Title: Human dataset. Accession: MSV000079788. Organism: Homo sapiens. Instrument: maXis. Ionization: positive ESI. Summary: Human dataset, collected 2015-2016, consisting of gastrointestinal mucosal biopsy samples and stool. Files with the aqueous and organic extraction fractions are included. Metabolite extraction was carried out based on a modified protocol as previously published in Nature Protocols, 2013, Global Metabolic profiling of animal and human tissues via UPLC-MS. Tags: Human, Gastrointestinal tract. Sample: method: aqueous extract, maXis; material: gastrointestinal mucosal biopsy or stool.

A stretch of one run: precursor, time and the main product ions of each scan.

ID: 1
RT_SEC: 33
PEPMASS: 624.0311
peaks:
477.987[4.7]
540.004[11.9]
622.028[100.0]
//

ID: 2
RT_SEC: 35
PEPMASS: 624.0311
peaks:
477.987[5.5]
540.003[12.0]
622.029[100.0]
//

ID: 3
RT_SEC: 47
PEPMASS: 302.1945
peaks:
102.091[20.9]
107.059[9.8]
108.068[31.5]
169.061[10.8]
185.080[62.9]
186.088[100.0]
187.094[15.7]
204.030[19.6]
205.036[10.0]
206.027[11.9]
219.043[23.9]
221.057[69.6]
222.060[10.4]
223.054[30.3]
//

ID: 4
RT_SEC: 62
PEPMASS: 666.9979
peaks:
519.993[4.4]
540.003[10.7]
602.022[8.4]
622.026[100.0]
623.026[10.6]
624.029[5.4]
//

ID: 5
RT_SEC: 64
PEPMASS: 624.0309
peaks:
477.987[5.1]
540.004[11.2]
558.014[4.0]
622.029[100.0]
//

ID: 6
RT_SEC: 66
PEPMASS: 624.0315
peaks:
477.987[4.9]
540.004[12.2]
622.029[100.0]
//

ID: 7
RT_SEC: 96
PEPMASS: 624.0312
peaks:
477.987[5.2]
540.005[11.9]
558.014[4.4]
622.029[100.0]
//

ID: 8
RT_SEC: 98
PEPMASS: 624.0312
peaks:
477.987[4.7]
540.004[12.1]
622.029[100.0]
//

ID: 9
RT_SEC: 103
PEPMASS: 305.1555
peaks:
149.129[10.8]
171.117[11.2]
173.131[10.2]
180.105[10.5]
189.013[10.7]
192.911[10.0]
194.906[10.8]
211.065[9.6]
216.851[12.5]
251.074[10.3]
252.129[9.8]
291.064[10.7]
293.947[10.3]
305.155[100.0]
//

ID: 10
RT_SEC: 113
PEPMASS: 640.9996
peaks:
125.992[9.4]
127.912[9.7]
265.091[9.2]
270.984[9.2]
283.143[10.3]
309.990[10.3]
312.930[9.7]
339.232[11.7]
490.925[9.5]
532.184[12.3]
538.009[9.4]
566.862[14.5]
602.013[100.0]
603.020[15.0]
//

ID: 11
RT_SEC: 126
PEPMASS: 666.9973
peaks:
152.054[6.6]
286.830[5.2]
328.118[4.1]
352.019[4.1]
373.961[5.4]
394.971[5.0]
448.295[4.4]
455.990[4.5]
477.988[5.2]
540.005[13.2]
602.023[4.6]
622.024[100.0]
622.178[4.6]
623.029[28.5]
//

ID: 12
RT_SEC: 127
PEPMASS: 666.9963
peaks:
477.986[5.7]
539.998[12.3]
541.000[4.0]
622.027[100.0]
623.026[13.9]
//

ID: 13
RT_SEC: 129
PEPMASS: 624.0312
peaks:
477.987[4.8]
540.004[11.3]
558.014[4.4]
622.029[100.0]
//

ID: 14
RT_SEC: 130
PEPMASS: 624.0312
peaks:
477.988[4.8]
540.004[11.2]
558.014[4.0]
622.029[100.0]
//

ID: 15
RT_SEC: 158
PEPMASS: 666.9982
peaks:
255.102[5.7]
282.939[5.0]
303.969[5.5]
376.094[5.1]
411.020[5.7]
491.714[5.1]
514.086[5.4]
539.995[11.2]
541.015[5.7]
596.293[5.2]
602.013[6.5]
618.336[5.9]
622.028[100.0]
623.029[19.2]
//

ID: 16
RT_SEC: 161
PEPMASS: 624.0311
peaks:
477.987[4.6]
540.004[11.6]
622.029[100.0]
//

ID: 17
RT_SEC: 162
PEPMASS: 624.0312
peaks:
477.988[4.3]
540.004[11.0]
622.029[100.0]
//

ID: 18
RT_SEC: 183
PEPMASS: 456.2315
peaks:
110.072[40.6]
141.067[13.7]
156.076[100.0]
159.075[56.5]
186.091[13.6]
187.071[35.0]
187.143[14.3]
209.099[28.5]
216.097[46.2]
227.112[49.3]
287.133[25.0]
386.200[14.1]
436.216[13.9]
453.230[23.4]
//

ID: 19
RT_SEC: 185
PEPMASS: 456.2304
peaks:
110.069[45.9]
141.064[23.2]
156.075[100.0]
158.090[24.3]
159.076[70.1]
166.063[23.2]
171.111[29.0]
187.071[43.4]
216.096[72.3]
227.113[65.0]
285.160[22.9]
287.134[37.6]
435.220[41.4]
453.227[49.0]
//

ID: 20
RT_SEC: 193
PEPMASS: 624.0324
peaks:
477.988[4.4]
540.005[11.0]
622.029[100.0]
//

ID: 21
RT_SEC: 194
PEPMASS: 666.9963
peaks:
237.014[6.8]
268.174[6.1]
270.150[7.0]
415.972[6.2]
482.170[6.0]
535.114[7.3]
540.008[14.7]
540.110[6.8]
545.139[6.8]
585.335[5.8]
602.025[12.7]
622.025[100.0]
623.028[15.0]
664.862[6.2]
//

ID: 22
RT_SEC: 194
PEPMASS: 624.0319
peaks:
477.987[4.8]
540.004[11.0]
622.029[100.0]
//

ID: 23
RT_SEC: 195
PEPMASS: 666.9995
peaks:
110.068[10.4]
121.059[7.2]
129.101[7.5]
181.101[7.5]
269.073[7.3]
280.217[7.3]
417.156[7.7]
462.527[8.1]
475.995[13.4]
622.027[100.0]
622.129[13.6]
622.892[10.5]
623.030[31.2]
623.078[9.6]
//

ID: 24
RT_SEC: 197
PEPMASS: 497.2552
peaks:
125.035[19.6]
129.104[16.2]
193.134[14.2]
233.071[13.5]
251.074[15.0]
319.924[13.5]
379.184[13.2]
409.168[16.1]
418.198[15.0]
453.195[19.8]
479.246[74.4]
480.245[27.7]
483.260[13.1]
497.257[100.0]
//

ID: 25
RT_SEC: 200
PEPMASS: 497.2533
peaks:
113.075[9.6]
130.048[10.1]
158.977[9.1]
196.177[10.5]
216.033[9.3]
279.216[9.7]
349.126[9.7]
371.214[9.2]
376.148[10.1]
402.214[9.5]
421.214[11.4]
435.277[9.2]
479.243[27.7]
497.253[100.0]
//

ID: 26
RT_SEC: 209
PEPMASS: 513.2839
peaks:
110.071[29.3]
129.101[100.0]
141.098[22.3]
156.075[92.8]
157.095[21.9]
159.090[23.6]
185.090[24.2]
185.162[53.3]
213.157[27.0]
226.120[19.5]
227.116[28.1]
244.131[24.0]
284.130[28.4]
383.201[23.9]
//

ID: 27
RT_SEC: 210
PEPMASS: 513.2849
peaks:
110.070[64.8]
129.102[59.8]
141.100[47.2]
142.059[22.5]
156.076[100.0]
157.098[22.7]
184.111[19.8]
185.163[21.5]
186.121[28.0]
226.114[25.5]
256.097[21.9]
284.131[27.3]
356.233[20.1]
479.248[38.6]
//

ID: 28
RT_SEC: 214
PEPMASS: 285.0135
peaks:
92.047[16.2]
108.042[100.0]
109.045[5.9]
130.013[14.3]
156.007[84.3]
157.009[6.1]
//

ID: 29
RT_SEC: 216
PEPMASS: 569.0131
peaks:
108.041[12.4]
130.013[5.2]
156.006[100.0]
157.007[10.3]
158.001[4.3]
285.010[91.5]
286.012[10.1]
287.007[29.8]
//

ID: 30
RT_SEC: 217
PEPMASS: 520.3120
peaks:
129.096[29.2]
131.067[27.3]
133.080[100.0]
136.072[34.6]
157.087[24.2]
167.085[21.9]
171.112[20.7]
185.158[23.6]
201.120[20.5]
218.116[36.3]
221.126[20.0]
283.160[19.8]
284.108[21.9]
503.287[23.6]
//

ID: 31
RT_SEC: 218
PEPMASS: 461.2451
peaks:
129.096[100.0]
130.098[21.5]
132.076[20.9]
141.097[38.2]
157.093[47.7]
159.085[56.7]
175.101[26.0]
185.085[28.0]
185.155[39.0]
186.116[21.9]
198.084[22.5]
217.074[21.3]
258.110[40.8]
355.154[20.3]
//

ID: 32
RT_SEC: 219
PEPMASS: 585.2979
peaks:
102.052[19.6]
129.099[79.4]
184.098[13.6]
209.091[18.2]
213.084[21.5]
222.125[14.2]
240.128[24.3]
241.093[14.1]
365.182[16.0]
455.973[17.9]
541.237[20.5]
558.006[17.5]
567.292[24.9]
585.296[100.0]
//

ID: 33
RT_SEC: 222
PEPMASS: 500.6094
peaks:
110.071[27.4]
119.047[29.9]
129.102[74.1]
136.072[29.7]
137.079[24.9]
141.101[28.9]
201.082[31.4]
201.122[100.0]
203.140[37.2]
205.094[24.2]
226.119[29.9]
229.117[90.3]
230.122[39.9]
300.153[51.6]
//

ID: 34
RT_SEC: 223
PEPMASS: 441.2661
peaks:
110.071[100.0]
120.079[45.0]
129.101[32.1]
136.075[61.1]
147.111[25.9]
152.084[22.0]
171.112[18.7]
195.088[35.1]
200.102[22.7]
207.124[19.9]
226.154[22.0]
235.119[29.5]
237.119[19.3]
341.197[21.1]
//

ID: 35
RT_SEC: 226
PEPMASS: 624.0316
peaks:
477.987[4.7]
540.005[10.4]
622.029[100.0]
//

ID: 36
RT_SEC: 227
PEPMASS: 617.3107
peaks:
143.079[29.4]
157.132[19.6]
203.066[22.8]
203.138[18.9]
231.060[46.0]
302.098[24.4]
316.148[24.7]
344.143[100.0]
345.145[26.4]
393.969[20.7]
415.180[61.4]
477.988[33.4]
486.219[22.9]
540.003[52.2]
//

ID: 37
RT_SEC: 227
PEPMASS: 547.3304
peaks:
102.056[21.4]
120.082[34.0]
129.101[20.7]
131.070[16.7]
133.086[100.0]
134.090[15.1]
173.090[12.7]
173.125[16.1]
177.110[19.1]
178.108[15.4]
208.119[13.3]
213.089[12.4]
226.118[17.2]
270.183[15.7]
//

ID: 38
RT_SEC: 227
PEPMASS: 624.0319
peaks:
477.987[4.4]
540.004[13.4]
622.029[100.0]
//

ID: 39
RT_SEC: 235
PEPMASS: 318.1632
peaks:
103.050[62.9]
137.023[74.1]
139.111[66.7]
144.078[67.6]
145.013[92.6]
152.948[60.2]
199.091[63.9]
205.079[65.7]
214.117[60.2]
217.089[100.0]
233.082[75.0]
236.832[60.2]
278.091[73.1]
316.155[60.2]
//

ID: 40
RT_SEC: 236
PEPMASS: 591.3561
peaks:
129.101[18.8]
131.070[20.8]
133.085[100.0]
133.111[16.7]
155.087[13.3]
175.097[16.0]
177.111[55.2]
187.146[19.2]
240.132[16.4]
302.100[12.4]
310.022[12.6]
322.139[12.3]
335.171[13.3]
591.355[21.8]
//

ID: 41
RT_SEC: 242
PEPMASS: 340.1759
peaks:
105.037[55.8]
112.084[48.3]
130.967[57.5]
133.061[59.2]
142.038[63.3]
145.077[49.2]
159.052[57.5]
174.077[66.7]
221.788[58.3]
233.072[70.0]
255.069[50.8]
322.125[50.0]
337.661[100.0]
338.175[70.0]
//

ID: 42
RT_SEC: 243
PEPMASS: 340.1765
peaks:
133.088[73.0]
144.075[60.9]
150.029[60.0]
161.063[60.9]
207.051[70.5]
229.058[58.3]
233.070[66.1]
237.066[61.7]
248.933[79.2]
277.869[59.1]
278.096[75.6]
286.084[58.3]
337.675[100.0]
340.176[79.2]
//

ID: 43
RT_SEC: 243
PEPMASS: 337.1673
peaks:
139.052[30.1]
145.014[26.0]
161.062[28.1]
183.075[34.7]
207.052[29.2]
208.079[24.0]
218.099[51.7]
233.068[38.3]
240.111[24.7]
251.080[34.7]
277.092[31.0]
293.142[29.8]
303.110[24.7]
337.171[100.0]
//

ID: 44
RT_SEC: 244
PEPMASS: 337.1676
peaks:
134.091[32.2]
139.049[32.2]
163.027[42.0]
167.034[32.2]
174.069[48.1]
177.114[57.3]
183.075[52.9]
189.039[68.5]
207.056[65.4]
233.070[44.4]
251.079[43.7]
277.095[31.2]
315.151[34.9]
337.165[100.0]
//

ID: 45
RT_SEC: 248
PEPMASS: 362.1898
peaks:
120.077[65.7]
138.032[43.2]
144.102[39.6]
150.058[40.2]
155.032[42.0]
158.064[47.3]
177.113[76.9]
180.098[40.8]
192.034[44.4]
234.076[46.1]
281.043[47.3]
319.199[59.2]
359.174[39.6]
362.188[100.0]
//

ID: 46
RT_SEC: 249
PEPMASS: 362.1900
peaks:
93.079[17.9]
121.011[24.4]
177.110[22.0]
179.019[24.6]
180.098[26.8]
184.104[24.4]
207.057[31.6]
233.070[21.5]
252.084[19.4]
253.074[27.0]
323.221[25.1]
324.226[19.1]
359.688[58.8]
362.195[100.0]
//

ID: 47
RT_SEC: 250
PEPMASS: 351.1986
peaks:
133.087[100.0]
136.075[55.3]
144.070[34.2]
165.118[34.2]
177.112[75.8]
179.122[40.0]
184.998[41.6]
188.069[45.3]
195.045[38.9]
221.139[44.2]
247.934[35.8]
257.993[36.3]
261.131[47.9]
305.148[36.3]
//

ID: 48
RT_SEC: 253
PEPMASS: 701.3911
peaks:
197.135[14.2]
229.153[19.0]
231.092[13.4]
240.124[16.1]
265.130[12.1]
289.057[12.7]
360.033[13.7]
435.244[11.6]
457.182[11.9]
461.028[12.3]
645.165[11.9]
660.288[12.1]
695.336[11.9]
701.390[100.0]
//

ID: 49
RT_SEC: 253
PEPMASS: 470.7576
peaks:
120.080[100.0]
130.102[24.0]
147.114[17.7]
173.129[26.4]
185.087[23.2]
186.090[15.5]
199.104[15.9]
207.108[15.9]
233.166[26.5]
248.158[42.7]
317.940[14.9]
349.204[15.3]
355.211[15.7]
446.256[26.0]
//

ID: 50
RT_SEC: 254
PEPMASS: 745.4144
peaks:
120.082[1.6]
156.076[1.4]
178.117[2.9]
183.175[1.3]
187.141[1.8]
196.088[1.3]
286.139[1.3]
314.171[1.4]
424.148[1.4]
429.096[1.4]
598.577[1.5]
622.023[2.3]
649.382[1.4]
745.416[100.0]
//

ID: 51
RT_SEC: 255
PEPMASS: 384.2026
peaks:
133.085[8.4]
136.077[9.5]
144.077[12.6]
177.113[9.4]
178.117[9.7]
205.128[12.7]
207.053[19.2]
245.072[9.1]
313.200[9.5]
331.210[8.0]
381.194[10.8]
381.695[17.6]
382.192[10.1]
384.203[100.0]
//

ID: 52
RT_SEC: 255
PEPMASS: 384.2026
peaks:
133.084[7.9]
145.014[9.2]
152.054[5.5]
177.108[8.7]
178.115[6.2]
196.085[7.9]
205.128[7.0]
233.066[9.8]
277.098[7.2]
278.098[7.0]
295.195[5.5]
381.698[12.3]
382.189[11.5]
384.202[100.0]
//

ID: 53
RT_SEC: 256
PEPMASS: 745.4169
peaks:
129.104[0.7]
133.085[0.9]
136.073[0.8]
166.085[0.8]
175.093[0.7]
178.122[0.7]
191.115[0.8]
270.150[0.8]
468.162[0.7]
484.902[0.7]
558.263[0.7]
705.991[1.0]
725.441[0.8]
745.417[100.0]
//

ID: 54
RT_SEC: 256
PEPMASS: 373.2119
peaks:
131.066[24.9]
133.085[100.0]
144.074[70.5]
177.110[88.0]
221.130[36.8]
243.115[23.4]
287.143[29.8]
291.988[24.6]
297.999[26.9]
303.137[27.5]
307.999[29.0]
331.209[23.4]
347.162[35.1]
355.953[28.4]
//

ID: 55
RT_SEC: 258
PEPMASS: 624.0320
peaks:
477.987[4.3]
540.004[12.3]
622.029[100.0]
//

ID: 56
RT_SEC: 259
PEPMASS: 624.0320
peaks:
477.987[4.9]
540.004[11.9]
622.029[100.0]
//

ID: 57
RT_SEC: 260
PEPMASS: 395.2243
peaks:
113.074[24.4]
133.086[100.0]
177.111[60.2]
185.131[27.7]
205.128[28.9]
309.147[26.9]
311.162[24.4]
313.203[40.9]
327.159[30.5]
328.176[24.6]
329.175[39.5]
347.184[47.1]
380.194[24.4]
393.202[25.5]
//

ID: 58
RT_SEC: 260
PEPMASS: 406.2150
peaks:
120.084[3.0]
133.085[6.1]
177.111[7.4]
178.115[4.1]
189.040[3.2]
229.094[3.9]
233.067[3.3]
240.116[4.1]
251.078[3.6]
277.093[5.3]
381.695[3.7]
403.712[3.8]
404.210[7.3]
406.216[100.0]
//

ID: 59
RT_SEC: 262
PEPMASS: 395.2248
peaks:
124.080[17.0]
131.071[18.5]
133.086[100.0]
144.078[24.2]
177.110[90.7]
178.116[22.6]
217.102[26.3]
221.137[32.8]
287.142[14.6]
329.172[14.9]
337.203[18.0]
347.176[14.6]
375.209[15.9]
391.192[17.6]
//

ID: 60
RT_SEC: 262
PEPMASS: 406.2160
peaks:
120.079[5.7]
133.086[9.6]
137.044[4.8]
144.079[5.6]
161.064[5.2]
177.111[10.2]
189.045[4.2]
233.068[5.1]
234.073[4.2]
252.081[5.0]
403.211[7.5]
403.713[4.0]
404.207[6.8]
406.215[100.0]
//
